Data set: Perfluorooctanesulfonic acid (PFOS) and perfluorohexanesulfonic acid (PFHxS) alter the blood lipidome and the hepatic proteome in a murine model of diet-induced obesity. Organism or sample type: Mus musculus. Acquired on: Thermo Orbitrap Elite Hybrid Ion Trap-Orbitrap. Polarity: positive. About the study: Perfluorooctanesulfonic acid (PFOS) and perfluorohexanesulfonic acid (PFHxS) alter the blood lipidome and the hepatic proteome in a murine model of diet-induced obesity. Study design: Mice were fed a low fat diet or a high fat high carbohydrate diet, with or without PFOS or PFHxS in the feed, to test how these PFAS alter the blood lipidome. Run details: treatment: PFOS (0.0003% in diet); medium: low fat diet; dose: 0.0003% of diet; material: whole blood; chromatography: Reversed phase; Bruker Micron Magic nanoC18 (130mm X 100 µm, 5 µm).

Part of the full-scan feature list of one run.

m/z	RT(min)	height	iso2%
471.307	31.84	1.6e3	-
631.330	31.84	1.1e3	-
580.124	31.86	1.2e3	-
832.240	31.86	9.9e2	-
762.443	31.93	1.1e3	-
530.797	31.93	1.1e3	-
454.867	31.98	2.0e3	-
456.864	31.98	1.0e3	-
450.873	32.02	1.1e3	-
432.090	32.05	1.5e3	-
670.401	32.05	1.3e3	-
509.272	32.08	1.2e3	-
675.356	32.08	1.0e3	-
356.280	32.19	1.0e3	-
660.909	32.21	9.7e2	-
719.382	32.29	1.8e3	-
714.426	32.29	1.5e3	-
591.850	32.29	1.0e3	-
375.095	32.29	1.0e3	-
635.876	32.35	1.4e3	-
599.861	32.35	1.0e3	-
619.858	32.35	9.7e2	-
591.348	32.38	1.2e3	-
630.406	32.38	1.2e3	-
664.386	32.38	9.8e2	-
639.395	32.43	1.5e3	-
643.888	32.45	1.8e3	-
621.874	32.45	1.6e3	-
653.143	32.45	1.2e3	-
641.871	32.45	1.2e3	-
758.453	32.49	1.9e3	-
613.361	32.49	1.5e3	-
763.408	32.49	1.3e3	-
644.389	32.54	1.2e3	-
655.884	32.56	1.0e3	-
657.387	32.59	2.0e3	-
441.209	32.59	1.8e3	-
652.395	32.59	1.1e3	-
399.163	32.59	1.1e3	-
679.400	32.61	1.9e3	-
